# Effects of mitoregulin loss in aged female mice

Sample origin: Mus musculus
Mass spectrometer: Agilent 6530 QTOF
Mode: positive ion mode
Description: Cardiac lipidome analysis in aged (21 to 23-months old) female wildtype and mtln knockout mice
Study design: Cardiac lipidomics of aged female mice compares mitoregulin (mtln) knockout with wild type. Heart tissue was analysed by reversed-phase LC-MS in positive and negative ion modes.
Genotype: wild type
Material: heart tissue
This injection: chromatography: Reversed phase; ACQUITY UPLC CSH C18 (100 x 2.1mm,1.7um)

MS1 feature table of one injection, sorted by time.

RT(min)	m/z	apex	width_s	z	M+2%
0.99	585.835	9.1e3	13	2	-
0.99	1040.625	7.7e3	10	1	-
0.99	235.171	5.3e3	10	-	-
0.99	345.231	4.6e3	9	-	-
0.99	236.096	4.4e3	6	-	-
0.99	451.945	4.3e3	18	-	-
0.99	252.082	3.3e3	13	-	-
0.99	501.264	2.3e3	5	-	-
0.99	586.836	2.2e3	9	-	-
1.00	751.379	1.8e4	6	1	17
1.00	374.228	4.4e3	6	-	-
1.00	1310.791	4.3e3	11	-	-
1.00	503.162	3.1e3	9	-	-
1.00	761.986	3.1e3	18	-	-
1.00	658.398	3.0e3	20	-	-
1.00	451.261	2.8e3	9	-	-
1.02	1026.611	2.9e4	16	1	20
1.02	796.532	2.8e4	23	-	-
1.02	437.268	2.6e4	13	3	-
1.02	239.143	1.2e4	7	-	-
1.02	235.090	1.1e4	10	-	-
1.02	677.413	8.4e3	14	2	-
1.02	633.387	8.1e3	12	2	-
1.02	467.148	2.6e3	5	-	-
1.03	164.040	8.7e3	9	-	-
1.03	735.405	8.1e3	7	1	-
1.03	267.157	5.2e3	8	-	-
1.03	422.594	4.3e3	11	3	-
1.03	1209.772	4.0e3	18	1	-
1.03	814.544	3.7e3	10	-	-
1.03	431.966	3.3e3	16	-	-
1.03	358.721	3.0e3	5	-	-
1.03	752.507	2.8e3	29	-	-
1.03	284.178	2.7e3	10	-	-
1.04	374.580	2.8e4	10	3	-
1.04	229.194	1.2e4	9	-	-
1.04	1121.721	8.3e3	9	1	29
1.04	292.444	5.7e3	10	-	-
1.04	323.474	4.7e3	14	-	-
1.04	798.532	4.2e3	23	-	-
1.04	400.267	4.0e3	13	-	-
1.04	508.662	3.9e3	18	-	-
1.04	377.259	3.6e3	20	-	-
1.04	800.522	2.9e3	9	-	-
1.04	315.297	2.8e3	9	-	-
1.05	250.178	2.4e4	9	1	-
1.05	645.939	2.0e4	23	2	-
1.05	292.194	8.2e3	11	-	-
1.05	211.168	3.7e3	9	-	-
1.05	606.896	3.6e3	21	-	-
1.05	225.129	3.5e3	9	-	-
1.05	471.073	3.2e3	8	-	-
1.05	268.151	3.1e3	3	-	-
1.05	830.525	2.0e3	3	-	-
1.06	212.164	6.3e3	17	-	-
1.06	471.295	4.3e3	18	-	-
1.06	379.233	3.2e3	7	-	-
1.06	449.293	2.4e3	19	-	-
1.06	547.885	2.4e3	23	-	-
1.08	253.166	2.0e4	8	2	-
1.08	646.942	7.1e3	24	-	-
1.08	415.769	5.3e3	6	-	-
1.08	370.491	4.6e3	17	2	-
1.08	324.192	4.1e3	7	-	-
1.08	423.318	2.8e3	5	-	-
1.08	375.583	2.7e3	10	-	-
1.08	940.576	2.4e3	28	-	-
1.08	855.449	2.0e3	4	-	-
1.09	236.084	2.3e4	6	-	-
1.09	547.353	1.3e4	12	-	-
1.09	230.155	9.7e3	8	2	-
1.09	582.871	6.3e3	11	-	-
1.09	647.369	6.2e3	9	1	44
1.09	237.092	4.7e3	6	-	-
1.09	323.725	4.3e3	16	-	-
1.09	345.487	3.1e3	14	-	-
1.09	499.337	2.9e3	6	-	-
1.09	345.737	2.6e3	11	-	-
1.09	479.646	2.6e3	17	-	-
1.09	483.649	2.5e3	7	3	-
1.09	811.994	2.2e3	7	-	-
1.10	430.962	2.9e4	14	-	-
1.10	459.297	1.6e4	6	-	-
1.10	431.631	1.0e4	15	-	-
1.10	219.093	7.5e3	8	-	-
1.10	549.363	6.4e3	6	-	-
1.10	717.961	5.8e3	13	2	-
1.10	386.274	4.9e3	11	-	-
1.10	448.793	4.1e3	31	-	-
1.10	240.194	3.7e3	9	-	-
1.10	231.153	3.3e3	6	-	-
1.10	283.175	3.3e3	9	-	-
1.10	541.666	3.0e3	12	3	-
1.10	314.701	2.6e3	10	-	-
1.10	762.487	2.5e3	22	-	-
1.11	493.652	2.6e4	16	3	-
1.11	334.732	1.3e4	14	2	-
1.11	460.647	1.2e4	16	3	-
1.11	746.981	1.1e4	31	2	-
1.11	689.965	9.7e3	26	2	-
